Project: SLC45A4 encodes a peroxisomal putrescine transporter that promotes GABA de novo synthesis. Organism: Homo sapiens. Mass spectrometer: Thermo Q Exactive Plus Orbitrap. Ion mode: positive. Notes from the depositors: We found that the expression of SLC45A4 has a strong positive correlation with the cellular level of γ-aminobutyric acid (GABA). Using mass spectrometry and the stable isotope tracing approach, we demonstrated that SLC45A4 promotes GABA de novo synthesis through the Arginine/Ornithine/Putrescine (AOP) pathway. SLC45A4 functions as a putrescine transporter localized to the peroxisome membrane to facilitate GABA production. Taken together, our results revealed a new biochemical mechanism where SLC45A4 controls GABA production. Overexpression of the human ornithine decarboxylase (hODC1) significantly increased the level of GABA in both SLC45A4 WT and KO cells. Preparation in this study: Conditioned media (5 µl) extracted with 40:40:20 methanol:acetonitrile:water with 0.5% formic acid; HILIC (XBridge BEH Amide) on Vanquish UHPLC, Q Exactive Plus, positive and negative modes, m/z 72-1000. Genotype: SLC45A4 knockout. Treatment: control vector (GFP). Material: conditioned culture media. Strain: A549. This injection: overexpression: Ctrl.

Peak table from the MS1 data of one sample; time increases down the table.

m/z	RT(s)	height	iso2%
252.171	941	8.5e4	-
220.118	941	6.6e4	-
155.081	941	5.1e4	-
159.113	941	5.0e4	-
157.170	942	4.4e4	-
160.097	942	6.5e4	-
234.170	943	1.2e5	-
152.071	943	1.1e5	-
99.045	943	8.4e4	-
474.291	943	6.9e4	-
112.040	943	5.5e4	-
150.113	943	5.2e4	-
227.089	943	5.0e4	-
127.050	943	4.4e4	-
175.119	943	8.2e4	-
119.086	943	6.2e4	-
141.113	943	9.6e4	-
103.039	943	6.9e4	-
139.135	943	6.3e4	-
241.105	943	5.8e4	-
222.113	943	5.7e4	-
205.107	943	5.2e4	-
259.115	943	4.6e4	-
302.196	943	4.0e4	-
201.037	943	3.8e4	-
144.066	944	4.7e4	-
173.092	944	4.1e4	-
203.053	945	5.2e4	-
162.076	945	2.0e5	-
145.097	945	6.4e4	-
76.076	945	5.4e4	-
162.112	945	4.9e4	-
207.123	945	3.9e4	-
194.147	945	3.8e4	-
216.123	945	4.1e4	-
96.045	946	1.2e5	-
132.077	946	8.3e4	-
266.160	946	5.7e4	-
245.100	946	4.8e4	-
344.157	946	4.4e4	-
266.124	946	4.3e4	-
141.041	946	1.2e5	-
207.086	946	5.1e4	-
190.107	946	4.8e4	-
187.144	946	4.6e4	-
238.180	946	4.5e4	-
128.107	946	4.0e4	-
202.144	947	7.4e4	-
132.066	947	6.6e4	-
153.103	947	4.0e4	-
254.160	947	1.8e5	-
146.092	947	5.4e4	-
158.067	947	5.2e4	-
176.092	947	5.0e4	-
365.105	947	4.7e4	-
429.275	947	4.4e4	-
327.201	947	3.8e4	-
185.081	947	3.8e4	-
118.061	947	3.8e4	-
143.056	947	1.0e5	-
164.092	947	8.6e4	-
262.165	947	5.7e4	-
131.082	947	5.3e4	-
89.048	947	4.5e4	-
173.081	947	4.0e4	-
420.279	947	4.0e4	-
134.056	947	4.0e4	-
237.133	948	6.6e4	-
182.081	948	5.3e4	-
222.062	948	9.5e4	-
113.035	948	8.6e4	-
262.907	948	8.4e4	-
184.097	948	4.8e4	-
126.055	948	3.7e4	-
90.055	949	2.0e5	-
146.081	949	1.2e5	-
138.055	949	8.5e4	-
148.060	949	5.7e4	-
206.102	949	4.7e4	-
212.128	949	4.5e4	-
174.113	949	1.1e5	-
188.092	949	6.6e4	-
159.076	949	6.4e4	-
161.092	949	4.2e4	-
206.067	949	4.1e4	-
172.097	950	8.6e4	-
268.176	950	4.5e4	-
210.097	950	1.1e5	-
176.103	950	8.0e4	-
281.159	950	4.9e4	-
194.147	950	4.3e4	-
206.027	950	3.8e4	-
110.072	951	6.1e4	-
228.123	951	7.9e4	-
98.061	951	6.1e4	-
117.066	951	5.7e4	-
117.030	951	5.3e4	-
280.175	951	5.2e4	-
181.122	951	4.0e4	-
414.270	951	3.8e4	-
261.131	951	3.8e4	-
120.066	951	1.1e5	-
145.061	951	7.6e4	-
249.073	951	7.5e4	-
185.117	951	6.2e4	-
189.123	951	5.0e4	-
240.925	951	4.9e4	-
168.066	951	4.5e4	-
128.071	952	9.2e4	-
226.165	952	4.5e4	-
211.133	952	4.4e4	-
195.114	952	7.8e4	-
180.087	952	7.6e4	-
106.050	952	6.5e4	-
208.118	952	6.2e4	-
133.061	952	4.1e4	-
183.113	952	4.1e4	-
207.159	952	4.0e4	-
255.207	952	3.7e4	-
223.046	953	5.2e4	-
167.118	953	4.9e4	-
175.108	954	6.8e4	-
141.091	954	4.8e4	-
209.078	954	4.3e4	-
150.091	954	4.1e4	-
206.129	954	3.8e4	-
147.076	955	1.5e5	-
302.196	955	4.0e4	-
182.139	955	3.9e4	-
206.027	955	4.2e4	-
216.159	955	3.8e4	-
173.129	955	4.0e4	-
196.097	956	7.6e4	-
199.046	956	5.7e4	-
606.369	956	4.7e4	-
201.123	956	4.5e4	-
130.050	956	9.4e4	-
227.089	957	4.1e4	-
169.122	959	3.7e4	-
244.191	960	1.6e5	-
201.073	960	4.3e4	-
114.055	960	4.9e4	-
168.066	960	4.7e4	-
151.087	960	4.3e4	-
326.196	960	3.8e4	-
246.170	961	4.1e4	-
222.170	961	3.7e4	-
85.040	961	7.4e4	-
153.091	961	6.5e4	-
173.081	961	4.0e4	-
222.149	962	3.9e4	-
200.023	962	3.8e4	-
244.227	962	4.0e4	-
213.148	962	4.0e4	-
336.202	963	4.5e4	-
207.159	963	4.2e4	-
227.128	964	7.5e4	-
186.953	964	5.3e4	-
115.062	965	4.4e4	-
151.087	965	4.9e4	-
120.102	965	4.6e4	-
300.892	965	6.9e4	-
84.045	965	4.6e4	-
195.114	966	7.4e4	-
135.102	966	5.4e4	-
201.073	966	4.6e4	-
134.967	966	3.7e4	-
211.096	966	6.8e4	-
171.113	966	3.8e4	-
268.175	966	3.7e4	-
259.115	968	3.8e4	-
187.144	968	3.7e4	-
126.055	968	4.2e4	-
302.196	968	3.8e4	-
169.122	968	3.8e4	-
173.129	968	3.8e4	-
131.045	969	1.1e5	-
451.288	969	4.1e4	-
185.081	969	3.7e4	-
95.086	970	5.5e4	-
365.136	970	4.7e4	-
120.102	970	4.3e4	-
415.779	970	4.1e4	-
240.152	970	8.6e4	-
195.114	970	7.2e4	-
150.076	970	6.4e4	-
414.270	970	4.3e4	-
281.159	970	3.8e4	-
267.180	970	1.1e5	-
204.123	970	5.5e4	-
203.053	970	4.6e4	-
200.023	970	4.1e4	-
240.108	970	3.9e4	-
219.134	971	1.8e5	-
166.086	971	1.1e5	-
214.983	971	5.6e4	-
399.249	971	4.9e4	-
224.186	971	4.3e4	-
354.264	971	4.1e4	-
261.131	971	3.9e4	-
